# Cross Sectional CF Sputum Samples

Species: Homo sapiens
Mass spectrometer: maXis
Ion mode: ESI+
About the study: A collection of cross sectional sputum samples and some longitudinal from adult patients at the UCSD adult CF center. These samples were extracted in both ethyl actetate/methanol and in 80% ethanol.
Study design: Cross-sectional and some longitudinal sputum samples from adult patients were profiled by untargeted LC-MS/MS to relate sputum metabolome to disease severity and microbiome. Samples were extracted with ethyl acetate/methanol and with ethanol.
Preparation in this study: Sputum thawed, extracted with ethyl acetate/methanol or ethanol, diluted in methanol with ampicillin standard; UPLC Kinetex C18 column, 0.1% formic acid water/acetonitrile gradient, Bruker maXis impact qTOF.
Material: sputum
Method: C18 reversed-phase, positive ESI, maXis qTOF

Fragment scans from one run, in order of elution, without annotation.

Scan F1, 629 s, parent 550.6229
strong (>30%): 363.1673 441.2105 497.2749 550.6233
medium (5-30%): 80.9281 89.0405 98.9037 103.9960 140.0512 142.9197 155.1720 162.9849 194.9175 203.0865 222.8620 226.9375 231.0922 249.9450 251.0418 254.2726 256.2532 284.2766 285.3098 296.2433 298.3053 298.3362 307.1061 364.1690 372.0731 419.2272 420.2349 475.2978 479.3510 492.5544 498.2800 501.0268

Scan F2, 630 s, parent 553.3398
strong (>30%): 497.2738 498.2813 550.6254
medium (5-30%): 89.0368 90.9551 143.1291 149.0827 170.9949 226.0311 233.0124 242.8287 252.0428 254.2760 265.8649 282.2725 282.2959 284.3123 285.0280 295.0970 296.3311 299.3013 300.3141 356.4012 357.0614 402.1999 421.2555 421.3820 441.2108 441.2598 498.4622 499.3218 499.4435 500.2836 508.5552 534.5686 551.6332

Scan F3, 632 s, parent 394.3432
strong (>30%): 134.0842 394.3408
medium (5-30%): 78.0228 94.0490 109.0539 114.0451 120.9734 123.0664 135.0844 143.0742 149.0107 150.9610 158.9490 167.0196 176.0567 179.0435 184.8761 185.8763 189.0064 193.0483 209.0910 213.1030 235.0893 238.1289 241.1083 254.1329 256.0666 267.9691 306.2440 307.1491 308.2267 316.8439 322.2526 323.2479 324.2613 392.2128

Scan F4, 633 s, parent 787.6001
strong (>30%): 184.0626
medium (5-30%): 93.0470 99.0955 104.0932 117.0791 118.0522 124.0675 124.9873 125.8410 146.9659 163.9429 167.0286 167.9612 184.2347 185.0697 198.2118 203.0523 223.8660 228.1908 249.1144 251.1626 380.8242 428.7297 430.9141 466.9792 497.1041 505.3376 602.5134 623.8619 647.3914 650.9825 724.4818 725.5002 731.4885 754.5493 784.5626

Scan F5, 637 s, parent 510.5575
strong (>30%): 508.5488 508.5745 510.5582
medium (5-30%): 70.9325 80.9373 85.0981 96.0728 102.0726 133.0701 142.9220 153.0739 168.9806 218.0740 226.1414 226.2400 226.9313 254.2750 256.2512 258.2710 259.2823 266.8345 268.2990 270.3098 272.3213 275.1763 282.3110 286.3037 338.3690 410.1575 452.4749 464.5080 492.5475 493.5499 503.2173 507.3193 507.7523

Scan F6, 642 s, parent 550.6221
strong (>30%): 550.6238
medium (5-30%): 134.9897 146.9936 147.9956 158.9466 159.9709 160.0161 164.9552 176.0473 181.0349 216.9101 235.9894 254.2661 256.2576 257.2610 270.2682 284.2798 284.9471 295.2742 298.3494 299.3120 303.1594 313.0937 313.1288 327.1207 331.1022 337.0941 366.9485 381.2979 464.5298 485.4196 492.5365 507.5613 536.6428 547.2590 548.5930

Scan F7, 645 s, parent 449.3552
strong (>30%): 80.9281 88.0582 103.0775 134.0835 200.1864 228.2265 228.2691 256.2569
medium (5-30%): 90.9626 102.0747 103.9858 111.0647 125.0595 145.9182 150.9904 186.1729 189.0175 196.0209 196.9601 208.1694 229.2313 251.0967 254.2346 265.1488 270.3012 274.7579 289.1169 308.1711 312.9637 354.3810 356.7125 405.1967 409.3369 424.6690 447.2918 447.3521

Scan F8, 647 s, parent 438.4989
strong (>30%): 438.4999
medium (5-30%): 103.9918 120.9668 128.9421 132.9782 134.9919 158.9539 162.0352 176.0513 176.0751 184.8774 189.0199 198.8447 210.1097 214.2398 228.2477 246.0937 246.9709 262.1399 272.9481 278.1223 297.6733 298.9781 299.0813 337.1594 354.1746 371.1618 378.2021 436.2703
weak (<5%): 147.0079 268.1316 338.1347 358.2831 399.2556 411.3054 435.2909

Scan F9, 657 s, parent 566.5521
strong (>30%): 252.2590 264.2603 282.2718 310.3026
medium (5-30%): 66.0281 73.0890 90.9589 93.0504 120.0003 122.9784 147.1071 180.1268 190.0330 203.0611 216.8840 232.2300 234.0118 236.2272 242.8337 254.2690 256.2547 265.2620 268.2890 281.2873 283.2709 299.2934 311.3039 311.3376 327.1913 385.1939 462.4203 492.4046 499.3857 520.5881 522.5533 564.6312

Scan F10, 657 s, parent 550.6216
strong (>30%): 550.6240
medium (5-30%): 84.0614 95.0719 103.0009 107.9523 134.0076 147.0026 152.9463 161.0213 172.9816 173.0025 193.0458 208.8844 232.0877 236.2341 240.2599 251.1472 252.2574 254.2347 254.2737 255.2786 256.2496 264.2615 266.2734 272.7155 282.2796 298.3057 306.2548 314.9540 327.3404 453.4698 465.0274 506.5725 534.5557 548.5778 548.8372

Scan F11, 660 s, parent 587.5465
strong (>30%): 587.5477
medium (5-30%): 69.8814 80.9263 120.9713 121.0850 147.0008 173.0441 191.0042 198.8526 205.1883 207.0807 213.0983 217.1268 226.9403 227.0871 233.0181 240.0193 244.8325 246.0596 247.1273 265.2522 295.2604 309.3271 311.2495 335.0386 338.1131 340.1119 380.9756 383.1944 418.9486 495.5852 501.3550 509.7401 519.4671 539.5709 585.9941

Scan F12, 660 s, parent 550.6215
strong (>30%): 256.2527 550.6249
medium (5-30%): 80.9273 90.9586 124.0742 126.1178 134.9920 160.9530 173.1356 208.8726 211.0388 211.0792 216.9139 218.9071 220.9576 226.9373 252.2666 254.2758 264.2595 265.2821 282.2855 284.2912 297.9172 298.3109 299.0540 302.2321 319.0488 336.9626 347.1578 383.1828 436.4866 485.5509 492.5540 495.5586 536.5920 548.5728

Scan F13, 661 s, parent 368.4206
strong (>30%): 368.4201
medium (5-30%): 83.0653 86.8830 95.0680 132.9808 134.0030 160.0942 176.0560 176.1176 211.1257 223.1233 230.1352 240.1705 277.2118 290.1454 293.0309 304.0773 311.2078 324.3281 366.2186
weak (<5%): 213.1043 271.1544 314.1818

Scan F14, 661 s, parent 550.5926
strong (>30%): 254.2758 256.2530 495.5651 550.5917
medium (5-30%): 90.9551 134.9829 155.1250 155.1696 162.0421 165.1136 184.8777 196.8680 200.8489 213.9224 215.0550 217.0742 226.2492 226.9435 233.0153 252.8766 253.9146 265.2557 270.9488 276.0611 277.6985 282.3058 298.2996 299.0646 300.2760 340.0645 492.5324 534.5545 546.3064 547.4268 548.5620 548.6227

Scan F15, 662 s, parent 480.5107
strong (>30%): 480.5101
medium (5-30%): 82.9294 86.9256 90.9589 117.0758 133.0656 138.8984 148.9235 152.0697 162.0378 169.0893 184.8831 212.2306 216.9133 221.9104 226.2044 226.2403 242.2794 254.2768 268.2916 275.1436 281.2898 282.2708 283.1649 284.0587 292.0517 300.7964 302.8167 337.0935 363.1694 395.1794 457.3429 476.2658 477.5074 478.0723 478.2114

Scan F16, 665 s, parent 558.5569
strong (>30%): 80.9264 162.0397 176.0518 178.9601 184.8724 191.9618 195.0898 208.8758 210.0382 218.9148 219.1090 230.0027 233.0323 253.1297 269.2467 276.0283 280.2488 286.1704 295.1482 382.9772 431.3277 458.9857 558.5536
medium (5-30%): 158.0083 158.8365 201.0351 253.9084 283.3109 304.2578 311.2781 357.1598 408.1798 437.4805 486.0512 490.3073 515.3152

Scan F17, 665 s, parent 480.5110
strong (>30%): 480.5117
medium (5-30%): 82.9223 103.0312 106.9486 112.0413 128.0545 133.0690 145.9341 148.9673 158.9479 160.0214 161.0088 162.9861 210.1373 212.0744 216.9149 218.9104 219.0472 220.9491 225.9535 226.9415 245.0103 245.9291 261.8349 268.1095 282.3127 283.0881 284.3069 285.0751 297.0262 337.0959 337.1274 363.1318 444.2926 457.0074 466.3746

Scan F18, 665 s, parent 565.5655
strong (>30%): 282.2711 310.3048 311.3036
medium (5-30%): 86.0990 97.0499 101.0808 121.0830 158.9551 162.9799 167.0327 168.9860 184.8778 188.0241 189.1106 208.0147 212.9960 225.0191 226.9430 236.2152 264.2605 264.7251 265.2636 267.2508 281.2871 283.2770 284.2830 291.1556 291.8651 298.3330 299.2976 309.3203 310.3542 327.3321 352.0648 510.5446 516.3329

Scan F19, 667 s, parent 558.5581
strong (>30%): 80.9265 146.9988 216.9123 251.0783 270.9798 558.5597
medium (5-30%): 98.0830 133.0681 138.8963 158.9521 158.9771 162.0424 162.9649 168.8751 176.0493 184.8775 189.0042 191.0047 198.2180 224.0601 250.9208 254.2731 270.2657 279.9896 281.1551 288.2663 295.8896 315.8936 317.1988 337.1570 348.9464 357.2992 367.1817 371.8514 413.0746 449.1712

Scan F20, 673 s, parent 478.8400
strong (>30%): 216.9102
medium (5-30%): 80.9280 90.9572 96.0532 107.9541 130.0416 133.0699 134.0033 134.9895 160.0236 162.0367 175.0214 176.0513 207.0633 216.9420 224.0562 224.1128 226.9393 239.1329 240.1238 240.2624 244.0210 251.9317 253.9996 256.2636 258.8191 258.9278 268.3204 274.8793 337.0875 337.1191 343.2128 435.3654 468.1351 476.2171 476.4690

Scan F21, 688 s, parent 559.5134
strong (>30%): 559.5149
medium (5-30%): 90.9567 107.0696 117.0110 117.0734 119.9869 133.0676 134.9964 158.9547 165.9830 184.8746 184.9259 190.0352 198.8642 205.0684 208.8792 212.0158 215.1208 255.2811 264.8375 300.8198 317.1939 336.0431 337.2322 363.0852 386.3798 411.0713 413.2628 422.9737 423.1454 433.1656 445.2345 456.2456 510.1119 556.4155 557.4804

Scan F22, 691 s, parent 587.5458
strong (>30%): 587.5455
medium (5-30%): 87.9555 90.9625 106.0456 148.9136 150.9609 153.1108 158.9485 162.9821 184.0916 184.8814 189.0364 190.0097 222.9389 226.9372 254.0504 258.2407 265.8967 270.9025 275.0146 290.2161 298.8957 306.9922 310.8321 311.2809 312.8226 342.7712 350.2573 356.0665 393.3630 411.0233 417.3264 474.3408 525.9888 574.9589 585.4982

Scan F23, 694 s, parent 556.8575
strong (>30%): 90.9588 133.0701 145.0835 158.9488 162.9923 175.1978 176.0541 178.0567 189.0092 196.8483 206.8926 216.9090 226.9400 230.8594 233.0151 241.2652 252.2255 254.2767 254.3104 255.2719 257.1494 261.9567 283.3154 295.8859 298.0133 300.3239 312.2956 419.0097 420.9897 437.4673 464.5321 493.5516 499.3762 528.8608 554.5188 554.5794

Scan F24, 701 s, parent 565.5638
strong (>30%): 281.2908 282.2707 283.2750 299.2978 310.3033
medium (5-30%): 146.9983 162.0368 178.9570 185.2317 190.9326 207.0091 226.9436 246.8304 253.9529 254.0454 265.1129 265.2618 270.9582 279.0083 284.2852 296.2826 300.2943 300.8029 305.8857 309.3183 311.3100 326.3300 335.2459 339.1775 342.7639 464.5158 478.5220 517.3080 550.5906 562.3166 562.5852

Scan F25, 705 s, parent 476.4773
strong (>30%): 476.4798
medium (5-30%): 95.0639 128.9353 132.0330 134.0004 134.0764 147.0011 155.9975 171.0022 181.9828 184.9693 189.1238 193.0122 199.0185 205.0343 215.9856 216.9147 228.1636 233.0907 240.7773 252.0327 267.0811 290.2025 302.8058 310.9933 311.2913 334.1110 337.0973 338.3174 368.1256 370.2608 370.4292 375.2465 387.1501 394.8823 435.1498

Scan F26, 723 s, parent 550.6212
strong (>30%): 550.6223
medium (5-30%): 89.0404 103.9918 119.9870 127.0953 134.9909 138.8897 162.9846 176.0500 206.8804 210.9752 218.9095 226.9410 228.2264 229.9630 250.9641 252.2570 254.3135 255.0083 256.2538 256.2892 257.2551 267.2502 282.3124 284.2996 288.1101 298.3232 313.3291 363.1651 369.2060 385.3024 423.2195 440.3032 464.5108 508.5394 547.3515

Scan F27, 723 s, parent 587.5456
strong (>30%): 587.5485
medium (5-30%): 103.9938 107.0307 119.9870 134.9873 158.9515 167.1120 171.9890 176.0540 179.0581 184.8801 216.9089 216.9363 226.9371 233.0197 255.0527 262.8647 268.2521 277.1286 280.2649 283.3050 285.8134 300.9925 303.2419 318.2360 321.9063 337.0938 350.3429 363.2750 393.8916 443.2531 480.5567 499.3759 540.3051 563.2266 585.3395

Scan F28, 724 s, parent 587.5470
strong (>30%): 587.5466
medium (5-30%): 90.9607 103.9899 124.0677 138.0888 142.8960 148.0223 148.9914 153.1110 162.9925 177.0978 182.1388 189.0148 190.9988 216.9125 218.9117 234.8792 254.2726 265.0290 268.9530 269.2498 269.9777 270.3077 280.2619 284.2832 295.8896 302.1874 315.1903 324.9850 334.0062 339.1010 349.1945 358.9613 458.4360 470.1856 585.5292

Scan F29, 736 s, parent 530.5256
strong (>30%): 226.9395 530.5217
medium (5-30%): 80.9298 87.9573 103.9877 134.9826 148.9669 158.9504 168.0281 176.0511 177.0842 193.1503 195.9677 200.9641 203.0720 216.9085 218.9083 230.9739 252.8634 253.7968 256.9547 285.9779 293.8851 309.2009 329.9669 334.0710 338.1127 338.3503 355.0655 378.9370 461.3041 463.1077 482.1527 505.1942 524.7538 528.5404

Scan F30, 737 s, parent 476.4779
strong (>30%): 476.4794
medium (5-30%): 95.0680 97.0753 103.9932 106.0580 110.0550 132.9716 133.0725 134.0053 134.9889 146.9961 148.0175 162.0395 162.9900 172.0571 184.8777 188.8508 190.0028 199.1367 204.0481 208.8756 222.0762 226.9435 239.1487 240.2260 254.9610 268.9954 278.1791 283.0578 283.2552 306.2164 307.1146 343.1178 359.4059 450.3889 473.4760

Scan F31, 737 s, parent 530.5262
strong (>30%): 134.9875 190.0079 221.0642 226.9397 230.0025 413.2557 530.5254
medium (5-30%): 90.9570 134.0076 147.9909 158.9531 162.9900 165.0958 198.9825 216.9170 219.9070 226.8327 230.9744 233.0183 242.2670 242.8332 245.9383 263.1779 267.1174 270.9684 281.1012 283.2552 311.2814 341.1615 413.3406 428.0308 449.9628 458.1382 482.3720 512.0906 519.7168

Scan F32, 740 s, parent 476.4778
strong (>30%): 476.4779
medium (5-30%): 80.9296 90.9604 103.9936 104.9854 107.9519 123.0639 124.0695 134.9847 152.9531 155.1319 158.9687 162.0364 162.9818 176.0563 194.1432 200.8567 201.9966 205.8975 209.1048 216.9114 218.9403 226.2454 233.0114 243.9430 258.9435 261.0398 268.9619 275.1163 280.9903 351.1761 353.1721 401.2076 407.2508 412.7048 442.9969

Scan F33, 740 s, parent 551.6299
strong (>30%): 144.0839 226.2501 256.2527 282.3021 298.3029 464.5100 549.5852 551.6289
medium (5-30%): 77.8787 89.0402 107.9519 113.0448 165.0058 176.0484 200.8510 206.8799 213.8838 226.9337 228.2271 255.2395 255.2790 258.2615 272.0812 276.0073 281.2803 300.2715 303.0302 312.9626 391.1063 393.4529 395.8422 413.0643 475.0415 494.5666 521.5974 548.5753

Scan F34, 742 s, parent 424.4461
strong (>30%): 424.4446
medium (5-30%): 86.0434 95.0697 102.0765 107.0347 113.0450 119.0327 146.9644 149.0421 152.9807 162.0341 162.9592 172.1741 181.1256 186.2124 200.1881 201.1924 215.0691 218.9044 223.0901 226.1082 228.2222 233.0117 254.0407 257.2575 281.1206 284.1955 297.1624 306.3167 308.1565 354.3653 369.4274 381.6895 386.4776 414.1039 421.2544

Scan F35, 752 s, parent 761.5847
strong (>30%): 184.0614
medium (5-30%): 87.0813 98.9629 107.8777 147.0007 158.1154 158.9439 169.0141 176.1200 180.1051 185.0625 195.1282 198.8546 203.1203 216.9114 218.9173 255.1384 342.8448 360.0238 365.2252 371.1107 382.9763 385.8723 386.1028 386.8375 389.8422 394.2428 401.0492 410.9105 463.9383 522.5887 555.7784 560.8514 592.3921 617.8090 759.5374

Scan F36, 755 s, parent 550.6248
strong (>30%): 550.6238
medium (5-30%): 87.0256 157.0323 158.9515 200.1927 212.9984 216.9078 242.2419 256.2570 282.0583 298.3036 318.8747 434.1140 464.5199 490.5660 493.5452 509.5469 544.5554 548.5734
weak (<5%): 80.9334 117.8665 162.0317 180.0731 184.8793 204.9718 225.0484 229.2190 257.2572 259.7348 270.2998 270.3270 282.3020 284.2946 295.9097 346.8799 417.3996

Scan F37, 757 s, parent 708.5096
strong (>30%): 495.2568 551.3203 607.3862 663.4492 664.4512
medium (5-30%): 148.0220 162.9871 188.0168 191.0204 195.0365 215.9067 216.9089 218.9112 226.9417 255.1097 270.7650 298.0164 303.2868 304.9613 309.2708 323.1021 376.0556 440.2070 443.1608 552.3198 598.5768 608.3928 608.4955 609.3990 609.4197 637.3646 639.4915 665.4597 667.5961 691.5890 705.4503

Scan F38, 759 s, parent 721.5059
strong (>30%): 551.3247 607.3906 685.4285
medium (5-30%): 103.9917 115.0643 120.9799 128.9037 141.9443 176.0566 184.0614 199.1364 200.9443 202.0251 210.0405 226.9402 285.1280 290.1957 339.2798 358.9644 379.9244 383.1434 389.9441 426.9038 447.3303 449.0979 477.2632 495.2589 539.0256 551.8018 552.3279 553.3231 591.3085 608.3885 611.6723 663.4482 719.8268

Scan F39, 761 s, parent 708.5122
strong (>30%): 495.2632 551.3226 552.3257 607.3891 663.4498 664.4563
medium (5-30%): 139.8443 176.0543 188.0158 204.8953 210.1043 226.9465 231.0499 258.0814 266.8413 281.0179 311.9061 312.1308 314.3862 336.9091 338.9620 434.9351 439.1866 495.3379 496.2638 551.4218 553.3306 561.3749 572.0082 608.4010 609.3896 639.4868 665.4047 665.4632 687.4675 708.5096

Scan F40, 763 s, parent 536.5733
strong (>30%): 536.5743
medium (5-30%): 139.0951 154.1482 252.1307 282.2720 283.2739 284.2878 422.9946 495.5363
weak (<5%): 50.0215 82.9221 208.8812 218.9089 242.2357 256.2574 270.3107 273.1354 274.9586 279.0814 280.9976 284.9201 285.2155 299.2949 300.3021 301.0408 303.9798 340.3538 340.3904 371.1606 371.2065 377.9936 397.1256 494.5176 494.5765 517.4165 523.2707
